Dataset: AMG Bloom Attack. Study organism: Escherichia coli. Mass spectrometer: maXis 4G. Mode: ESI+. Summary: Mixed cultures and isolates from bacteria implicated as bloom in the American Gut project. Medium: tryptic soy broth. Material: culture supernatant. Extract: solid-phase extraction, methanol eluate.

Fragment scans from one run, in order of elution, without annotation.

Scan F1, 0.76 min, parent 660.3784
+++ (over 33%):
385.2480, 215.1406
++ (8 to 33%):
386.2520, 272.1624, 155.0821, 127.0872
+ (up to 8%):
387.2517, 273.1648, 268.1678, 216.1437, 169.1347, 86.0962

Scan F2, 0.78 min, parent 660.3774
+++ (over 33%):
385.2481, 215.1410
++ (8 to 33%):
386.2503, 272.1632, 155.0816, 127.0873
+ (up to 8%):
387.2524, 273.1662, 268.1677, 216.1450, 169.1345, 86.0965

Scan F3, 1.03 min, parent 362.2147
+++ (over 33%):
213.1618, 185.1651, 86.0963
++ (8 to 33%):
360.1937, 263.1425, 249.1267, 245.1306, 231.1149, 217.1353, 214.1608, 186.1707, 170.0593, 150.0572, 120.0790, 116.0722, 106.0508, 102.0568, 87.0991
+ (up to 8%):
362.2109, 360.6827, 251.1195, 110.0720

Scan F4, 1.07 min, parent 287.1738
+++ (over 33%):
287.1746
++ (8 to 33%):
244.1269, 228.1284, 158.0983, 130.0608, 86.0954
+ (up to 8%):
272.0982, 243.1878, 231.1138, 217.1356, 200.1300, 195.1114, 184.1342, 168.0843, 166.1222, 141.1069, 136.0760, 120.0846, 112.0851, 85.0631, 84.0797, 84.0412

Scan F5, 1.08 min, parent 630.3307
+++ (over 33%):
630.3305, 244.1318
++ (8 to 33%):
385.2481, 215.1401, 147.0771, 129.1024, 120.0799
+ (up to 8%):
484.2633, 391.2018, 387.2042, 386.2486, 369.1978, 309.1932, 245.1337, 240.1343, 227.1063, 222.1264, 216.1452, 195.1136, 155.0840, 130.0502, 127.0859

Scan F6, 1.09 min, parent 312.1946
+++ (over 33%):
195.1144, 167.1192, 139.1230
++ (8 to 33%):
284.1989, 196.1195, 122.0978
+ (up to 8%):
168.1195, 140.1252, 120.0798, 86.0968, 83.0597

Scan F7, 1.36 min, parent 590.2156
+++ (over 33%):
362.1221, 303.0687, 257.0804, 181.0976
++ (8 to 33%):
495.1400, 363.1198, 285.0591, 273.0770, 255.0652, 229.1022, 182.1011
+ (up to 8%):
367.1383, 364.1176, 321.0791, 304.0682, 277.0328, 266.0857, 258.0818, 248.0769, 237.0582, 219.0450, 125.0683

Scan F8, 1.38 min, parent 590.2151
+++ (over 33%):
362.1202, 303.0700, 257.0796, 181.0969
++ (8 to 33%):
363.1196, 285.0596, 273.0751, 255.0641, 237.0551, 229.0994, 182.1008
+ (up to 8%):
519.1672, 495.1396, 321.0851, 305.0698, 267.0514, 266.0817, 258.0804, 248.0766, 209.0761, 181.0648, 125.0681

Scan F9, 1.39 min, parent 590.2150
+++ (over 33%):
362.1201, 303.0683, 257.0778, 181.0968
++ (8 to 33%):
363.1228, 285.0591, 273.0740, 255.0658, 237.0528, 229.1009, 182.1001, 125.0709
+ (up to 8%):
495.1496, 481.1521, 366.1460, 321.0745, 304.0688, 267.0309, 258.0786, 257.1186, 248.0726, 209.0751

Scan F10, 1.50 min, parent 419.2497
+++ (over 33%):
219.1331, 201.1194, 173.1269, 86.0950
++ (8 to 33%):
401.2473, 314.2081, 306.1584, 296.1969, 185.1261, 183.1113, 155.1169, 116.0672
+ (up to 8%):
417.2127, 307.1720, 288.1498, 245.1294, 244.1740, 229.1128, 221.1407, 211.1451, 172.0750, 141.1017

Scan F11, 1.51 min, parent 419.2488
+++ (over 33%):
219.1337, 185.1278, 86.0947
++ (8 to 33%):
419.2526, 314.2060, 306.1642, 296.1972, 233.1258, 201.1250, 183.1106, 173.1253, 120.0793
+ (up to 8%):
417.2142, 401.2444, 329.1260, 297.2018, 288.1561, 247.1208, 235.0982, 211.1406, 156.1245, 87.0982

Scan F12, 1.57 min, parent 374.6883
+++ (over 33%):
244.1650, 167.0810
++ (8 to 33%):
341.6815, 245.1664, 245.1339, 233.0965, 217.1330, 215.0849, 195.0753, 185.0924, 147.1121, 129.1012, 120.0788, 104.0511, 84.0794
+ (up to 8%):
342.1838, 259.0728, 226.1534, 189.1229, 185.1272, 102.0527, 84.0431

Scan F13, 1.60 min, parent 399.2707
+++ (over 33%):
399.2732, 112.0863, 86.0941
++ (8 to 33%):
288.2027, 286.1784, 286.1670, 263.1351, 251.0957, 213.1507, 211.1409, 183.1471, 120.0790, 113.0902, 110.0703
+ (up to 8%):
397.2234, 300.1965, 294.1830, 191.1110, 173.0975, 168.0799, 138.1279, 136.0771

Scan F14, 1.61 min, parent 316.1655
+++ (over 33%):
316.1675, 272.1331, 229.1537, 201.1238, 199.1111, 144.0774, 86.0951
++ (8 to 33%):
314.2144, 297.1643, 238.0979, 227.1125, 200.1006, 197.1295, 185.1267, 185.0884, 174.0762, 169.1272, 166.0923, 156.0780, 149.0606, 140.1089, 127.0884

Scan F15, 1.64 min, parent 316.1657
+++ (over 33%):
316.1655, 272.1350, 229.1587, 201.1223, 167.0332, 159.0899, 144.0820, 129.1023, 86.0961, 84.0786, 84.0409
++ (8 to 33%):
230.1602, 229.1050, 203.1053, 199.1085, 195.0797, 183.0861, 167.0780, 145.0478, 136.0760, 130.0477, 127.0890

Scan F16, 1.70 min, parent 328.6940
+++ (over 33%):
244.1629, 203.0808, 185.1669, 175.0879, 104.0511, 98.0619, 86.0944
++ (8 to 33%):
316.1721, 310.1391, 298.1587, 228.0988, 227.1151, 211.0965, 195.1089, 183.1020, 180.0691, 155.0818, 132.0421, 129.0999, 126.0532, 116.0721, 110.0706

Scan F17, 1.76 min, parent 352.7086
+++ (over 33%):
251.1451, 244.1250, 227.1024, 177.1018, 130.0686, 120.0787, 110.0690, 86.0963
++ (8 to 33%):
310.1516, 304.8172, 245.1615, 229.1560, 226.1659, 223.1554, 217.0822, 212.1429, 206.1010, 203.1212, 178.1334, 157.0752, 155.1173, 136.0823

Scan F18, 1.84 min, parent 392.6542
+++ (over 33%):
392.6528, 361.1553, 360.6583, 244.1284, 233.1308, 120.0799
++ (8 to 33%):
329.0779, 295.1578, 273.1830, 261.1224, 250.1101, 245.1345, 234.0950, 219.1632, 211.1053, 197.1260, 187.0937, 156.0390, 147.0762, 136.0726, 110.0689, 84.0771

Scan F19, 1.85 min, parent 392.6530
+++ (over 33%):
392.6561, 360.6552, 244.1270, 120.0783
++ (8 to 33%):
384.1361, 361.1554, 354.8046, 352.1395, 295.1628, 261.1284, 233.1281, 227.0992, 219.1651, 211.1450, 209.1390, 136.0742, 129.1005, 108.0400, 101.1108, 86.0939, 84.0770, 82.0629

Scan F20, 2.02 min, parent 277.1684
+++ (over 33%):
244.1248, 227.0991, 211.1418, 147.0755, 130.0468, 86.0942, 84.0421
++ (8 to 33%):
257.0997, 253.1096, 246.0708, 244.1678, 214.1544, 197.1267, 197.1149, 183.1469, 169.1304, 131.0540, 126.0533, 120.0784, 116.0726, 115.0853, 84.0781

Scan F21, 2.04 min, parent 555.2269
+++ (over 33%):
553.3165, 245.1045, 244.1207
++ (8 to 33%):
283.1351, 246.1068, 211.1369, 147.0713, 136.0703, 120.0760
+ (up to 8%):
552.2699, 440.2377, 408.1646, 343.1842, 311.1293, 310.2017, 284.1361, 227.0959, 183.1408, 137.0713, 130.0438, 98.0546, 86.0931

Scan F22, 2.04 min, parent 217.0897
+++ (over 33%):
189.0957, 120.0758, 91.0492
++ (8 to 33%):
190.1033, 161.1004
+ (up to 8%):
201.0979, 191.0917, 174.0812, 162.1011, 152.1045, 145.0896, 144.0708, 131.0374, 128.0574, 127.0343, 126.0385, 121.9835, 117.0670, 109.0710, 103.0451, 98.0430, 96.0756

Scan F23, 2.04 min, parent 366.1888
+++ (over 33%):
253.1095, 201.1154, 183.1063, 166.0795, 120.0760, 86.0924
++ (8 to 33%):
366.1941, 254.1137, 250.1456, 235.0986, 222.1524, 173.1205, 155.1117, 136.0715, 127.1208, 110.0664
+ (up to 8%):
207.1080, 184.1099, 167.0821, 160.0788, 156.0736, 121.0799

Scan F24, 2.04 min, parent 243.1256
+++ (over 33%):
197.1213, 132.0974, 86.0931
++ (8 to 33%):
225.1155, 223.0970, 220.0917, 219.1248, 216.1102, 213.0573, 210.0211, 170.0863, 167.1092, 167.0488, 154.0677, 134.9795, 128.1045, 122.0755, 120.0657, 110.0845, 100.0685, 84.0411, 82.0493

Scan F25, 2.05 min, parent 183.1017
+++ (over 33%):
183.1018, 155.1084
++ (8 to 33%):
127.1145
+ (up to 8%):
156.1093, 99.0485, 98.0898, 86.0904

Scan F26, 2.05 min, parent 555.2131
+++ (over 33%):
245.0987, 244.1147
++ (8 to 33%):
553.3022, 246.1014, 136.0672, 120.0727
+ (up to 8%):
408.1526, 343.1799, 311.1237, 310.1951, 283.1273, 227.0906, 211.1317, 183.1379, 147.0679, 130.0429, 121.0775, 86.0902

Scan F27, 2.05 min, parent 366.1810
+++ (over 33%):
253.1035, 201.1114, 183.1020, 173.1182, 166.0763, 155.1086, 120.0734, 86.0902
++ (8 to 33%):
366.1785, 254.1071, 222.1475, 207.0987, 184.1044, 127.1151
+ (up to 8%):
348.1693, 263.0904, 250.1395, 202.1144, 167.0801, 156.1106, 110.0627, 87.0924

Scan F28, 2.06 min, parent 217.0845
+++ (over 33%):
217.0837, 189.0898, 120.0728, 91.0471
++ (8 to 33%):
190.0941, 161.0973, 145.0759, 144.0698
+ (up to 8%):
199.0535, 191.1124, 191.0840, 188.1184, 172.0644, 171.1161, 156.1072, 155.0345, 134.0775, 126.0373, 118.0330, 115.0436, 103.0428, 92.0479

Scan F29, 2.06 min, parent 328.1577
+++ (over 33%):
328.1577
++ (8 to 33%):
171.1365, 104.0461, 86.0901
+ (up to 8%):
301.1712, 300.1623, 248.1230, 247.1145, 244.1528, 218.1173, 199.1332, 195.1007, 190.0835, 189.1042, 185.1532, 175.0784, 168.0422, 147.1049, 129.0926, 120.0715, 84.0756, 82.0459

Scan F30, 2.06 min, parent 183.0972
+++ (over 33%):
183.0975, 155.1045
++ (8 to 33%):
156.1075, 127.1117
+ (up to 8%):
99.0453, 98.0874, 86.0872

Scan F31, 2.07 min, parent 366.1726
+++ (over 33%):
253.0971, 201.1060, 183.0970, 155.1036, 86.0877
++ (8 to 33%):
366.1673, 184.0986, 173.1136, 166.0719, 127.1118, 120.0699
+ (up to 8%):
348.1570, 254.0996, 250.1320, 222.1418, 207.0931, 202.1077, 167.0734, 156.1070, 121.0755, 99.0467, 87.0883

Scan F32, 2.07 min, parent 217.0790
+++ (over 33%):
217.0805, 189.0863, 120.0707, 91.0450
++ (8 to 33%):
190.0915, 161.0956, 144.0696, 127.0314, 92.0483
+ (up to 8%):
188.1088, 165.0899, 154.9841, 145.0702, 144.0374, 134.0865, 126.0311, 125.0175, 120.0465, 118.0532, 111.0416, 105.0277, 103.0388

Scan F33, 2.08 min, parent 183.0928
+++ (over 33%):
183.0929, 155.1009
++ (8 to 33%):
127.1087
+ (up to 8%):
156.1038, 99.0436, 98.0859, 86.0856

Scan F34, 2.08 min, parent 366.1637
+++ (over 33%):
253.0905, 183.0931, 155.1004
++ (8 to 33%):
201.1018, 184.0953, 173.1092, 166.0674, 127.1093, 120.0669, 86.0864
+ (up to 8%):
366.1634, 348.1551, 254.0934, 207.0887, 202.1050, 156.1019, 121.0697, 99.0425, 84.0711

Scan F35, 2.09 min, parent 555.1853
+++ (over 33%):
245.0869
++ (8 to 33%):
553.2755, 283.1133, 246.0904, 244.1030, 136.0598, 120.0667
+ (up to 8%):
555.1893, 408.1319, 311.1049, 211.1207, 147.0584

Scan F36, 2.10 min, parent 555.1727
+++ (over 33%):
245.0807
++ (8 to 33%):
553.2597, 283.1072, 246.0826, 244.0969, 136.0571, 120.0637
+ (up to 8%):
552.2134, 408.1260, 311.0978, 211.1163, 183.1249, 147.0565

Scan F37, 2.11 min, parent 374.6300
+++ (over 33%):
244.1270, 233.0591, 167.0548
++ (8 to 33%):
245.1238, 226.1194, 217.0997, 215.0507, 195.0458, 185.0626, 147.0895, 129.0811, 84.0300
+ (up to 8%):
342.1290, 259.0341, 243.0418, 234.0616, 168.0583, 130.0652, 120.0599, 104.0358, 102.0373, 84.0663

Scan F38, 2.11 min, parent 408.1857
+++ (over 33%):
227.1400, 199.1490, 86.0819
++ (8 to 33%):
295.1202, 200.1517, 195.0813, 167.0920, 139.1000
+ (up to 8%):
408.1873, 296.1242, 228.1404, 215.1048, 196.0858, 182.0521, 136.0535, 87.0850, 83.0459

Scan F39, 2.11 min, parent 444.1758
+++ (over 33%):
213.0897, 195.0820, 128.0863
++ (8 to 33%):
444.1756, 312.1422, 284.1522, 263.0979, 232.0930, 214.0923, 185.0995, 157.1087, 136.0541, 133.0390, 86.0816
+ (up to 8%):
427.1521, 313.1477, 294.1371, 229.1174, 139.1011, 129.0850, 116.0519, 110.0535

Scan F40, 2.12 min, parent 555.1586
+++ (over 33%):
245.0743
++ (8 to 33%):
283.0982, 246.0776, 244.0905, 136.0530, 120.0614
+ (up to 8%):
553.2465, 408.1155, 311.0898, 227.0685, 147.0530, 137.0571

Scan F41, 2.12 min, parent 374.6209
+++ (over 33%):
244.1208, 233.0528, 167.0506
++ (8 to 33%):
259.0269, 245.1044, 217.0939, 215.0457, 195.0410, 185.0583, 147.0849, 120.0580, 104.0330, 102.0359, 84.0645, 84.0281
+ (up to 8%):
342.1206, 243.0351, 226.1137, 168.0533, 140.0449, 130.0623, 129.0782

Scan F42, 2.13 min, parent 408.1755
+++ (over 33%):
227.1344, 199.1441, 195.0768, 139.0966, 86.0798
++ (8 to 33%):
295.1098, 200.1452, 167.0869, 136.0502, 83.0440
+ (up to 8%):
408.1761, 296.1197, 292.1142, 228.1363, 215.1008, 196.0783, 182.0486, 165.0245, 140.1006, 120.0590, 87.0825

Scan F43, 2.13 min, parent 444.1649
+++ (over 33%):
213.0844, 195.0775, 128.0833
++ (8 to 33%):
444.1679, 312.1346, 284.1445, 263.0920, 232.0885, 185.0937, 157.1054, 133.0363, 129.0787, 116.0488, 110.0502, 86.0795
+ (up to 8%):
427.1479, 426.1566, 229.1136, 214.0878, 199.0723, 139.0952, 136.0500

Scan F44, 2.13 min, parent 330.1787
+++ (over 33%):
213.1203, 185.1311, 86.0798
++ (8 to 33%):
244.1210, 217.1147, 214.1207, 213.0875, 183.0800, 175.0584, 147.0835, 128.0826, 118.0639, 104.0331
+ (up to 8%):
328.1218, 217.0825, 211.0675, 203.0502, 186.1339, 130.0426, 127.0644, 120.0593, 84.0645

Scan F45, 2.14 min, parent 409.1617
+++ (over 33%):
195.0723, 167.0827, 139.0934
++ (8 to 33%):
227.1282, 215.0943, 199.1392, 196.0751, 86.0775, 83.0422
+ (up to 8%):
295.1046, 292.1029, 200.1440, 182.0436, 168.0867, 140.0977, 136.0457, 120.0555

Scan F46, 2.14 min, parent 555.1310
+++ (over 33%):
245.0625
++ (8 to 33%):
283.0856, 246.0649, 136.0473, 120.0550
+ (up to 8%):
553.2198, 408.0935, 311.0744, 277.0971, 244.0779, 119.0236

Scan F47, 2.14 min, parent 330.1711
+++ (over 33%):
213.1149, 185.1259, 128.0802, 86.0776
++ (8 to 33%):
328.1109, 244.1167, 217.1087, 217.0725, 214.1202, 213.0798, 203.0422, 195.0691, 186.1288, 183.0733, 175.0541, 167.0856, 147.0796, 129.0756, 118.0608, 104.0300
+ (up to 8%):
323.1411, 100.0910

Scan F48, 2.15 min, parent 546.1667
+++ (over 33%):
376.1003, 261.0628, 233.0752
++ (8 to 33%):
377.1026, 326.0955, 279.0686, 268.1042, 262.0658, 227.0502, 199.0621, 143.0836, 136.0441, 116.0430
+ (up to 8%):
546.1658, 525.1868, 431.1295, 403.1411, 269.1050, 244.0714, 234.0777, 171.0729, 120.0531

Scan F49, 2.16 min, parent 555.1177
+++ (over 33%):
245.0568
++ (8 to 33%):
283.0788, 246.0595, 136.0436, 120.0521
+ (up to 8%):
553.2043, 408.0839, 311.0671, 277.0910, 244.0730

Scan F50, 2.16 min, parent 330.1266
+++ (over 33%):
128.0764
++ (8 to 33%):
330.1263, 284.1310, 217.0677, 213.0739, 195.0676, 185.1219, 185.0854, 129.0756, 86.0754
+ (up to 8%):
328.0998, 244.1077, 218.0701, 214.0755, 213.1099, 175.0555, 171.0739, 167.0813, 157.0964, 139.0901, 118.0574, 104.0276

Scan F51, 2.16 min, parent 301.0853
+++ (over 33%):
301.0862, 282.0585, 240.0831, 159.0561, 142.0898, 116.0437, 84.0604
++ (8 to 33%):
285.0593, 257.1048, 239.1033, 222.0767, 212.0940, 188.0640, 175.0529, 174.0526, 172.0348, 170.0193, 157.0407, 155.0679, 146.0267, 120.0516, 86.0769

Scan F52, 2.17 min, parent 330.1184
+++ (over 33%):
128.0736
++ (8 to 33%):
330.1176, 217.0629, 213.0689, 195.0631, 185.0805, 86.0734
+ (up to 8%):
328.0924, 284.1238, 218.0652, 214.0733, 196.0652, 175.0616, 171.0684, 167.0756, 157.0942, 139.0863, 129.0750, 118.0542, 104.0252, 100.0851

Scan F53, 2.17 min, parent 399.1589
+++ (over 33%):
229.0960, 215.0835
++ (8 to 33%):
397.1430, 284.0877, 280.0934, 230.0993, 183.0661, 139.0506, 127.0900
+ (up to 8%):
351.1494, 285.0906, 252.1078, 227.0819, 216.0875, 171.0675, 167.0387, 155.0760, 143.0808, 99.0285, 98.0702, 86.0725, 84.0595

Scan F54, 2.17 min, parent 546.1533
+++ (over 33%):
376.0909, 261.0572, 233.0685
++ (8 to 33%):
377.0950, 326.0871, 279.0639, 268.0984, 262.0582, 143.0802, 136.0400, 116.0399
+ (up to 8%):
546.1536, 525.1825, 431.1204, 403.1327, 234.0715, 227.0448, 199.0562, 171.0686, 137.0448, 120.0490, 86.0733

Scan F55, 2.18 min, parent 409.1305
+++ (over 33%):
195.0581, 167.0707, 139.0833
++ (8 to 33%):
215.0779, 83.0358
+ (up to 8%):
292.0843, 196.0611, 168.0741, 140.0862

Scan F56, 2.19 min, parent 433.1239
+++ (over 33%):
318.0924, 247.0748, 219.0886, 187.0550, 120.0463, 116.0378
++ (8 to 33%):
173.0434, 121.0493
+ (up to 8%):
433.1197, 319.0957, 263.0682, 248.0772, 244.0627, 233.0965, 220.0917, 189.0634, 188.0572, 174.0482, 110.0393, 86.0717

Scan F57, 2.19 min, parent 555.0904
+++ (over 33%):
245.0444
++ (8 to 33%):
283.0658, 246.0466, 136.0374, 120.0463
+ (up to 8%):
408.0628, 311.0528, 244.0589

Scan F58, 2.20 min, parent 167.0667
+++ (over 33%):
167.0669
++ (8 to 33%):
149.0611, 137.0641
+ (up to 8%):
150.0675, 139.0811, 138.0675, 136.0571, 135.0496, 134.0403, 133.0353, 126.0487, 123.0489, 122.0460, 122.0253, 121.0405, 120.0437, 119.0342, 109.0397, 103.0210, 84.9333, 83.0326, 80.0233

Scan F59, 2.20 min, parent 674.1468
+++ (over 33%):
674.1459, 504.0925, 244.0549
++ (8 to 33%):
505.0968, 245.0574, 233.0578, 227.0340, 147.0311, 130.0095
+ (up to 8%):
431.0976, 430.1017, 403.1125, 268.0828, 261.0440, 234.0610, 226.0493, 197.0679, 171.0608, 169.0825, 143.0734, 136.0345, 120.0430

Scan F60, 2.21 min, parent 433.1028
+++ (over 33%):
318.0768, 247.0628, 219.0757, 187.0466, 173.0345, 120.0403, 116.0312, 86.0675
++ (8 to 33%):
248.0657, 244.0491, 233.0890, 213.0898, 188.0485, 185.1034
+ (up to 8%):
433.1082, 261.0722, 201.0562, 171.0573, 143.0703, 129.0589, 121.0437, 87.0700

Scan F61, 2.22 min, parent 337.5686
+++ (over 33%):
244.0491, 143.0702
++ (8 to 33%):
261.0370, 245.0511, 233.0504, 227.0294, 171.0564, 147.0278, 136.0301, 130.0066
+ (up to 8%):
246.0535, 234.0555, 228.0348, 144.0720, 137.0324, 120.0393, 116.0320, 115.0474, 110.0342, 86.0668, 84.0515, 84.0151

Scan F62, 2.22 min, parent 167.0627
+++ (over 33%):
167.0624
++ (8 to 33%):
149.0573, 137.0617
+ (up to 8%):
150.0620, 150.0390, 148.0275, 143.0123, 139.0776, 138.0387, 136.0541, 134.0387, 134.0234, 125.0594, 124.0601, 122.0473, 121.0357, 120.0410, 110.0449, 109.0272, 84.9292, 84.0524, 80.0202

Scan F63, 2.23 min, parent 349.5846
+++ (over 33%):
312.0804, 217.0412, 211.0690, 183.0846, 143.0670
++ (8 to 33%):
318.0535, 313.0827, 294.0765, 268.0729, 256.0625, 199.0371, 191.0612, 171.0506, 86.0651
+ (up to 8%):
300.0504, 218.0446, 215.0640, 144.0678, 120.0370, 120.0231, 116.0298, 110.0316
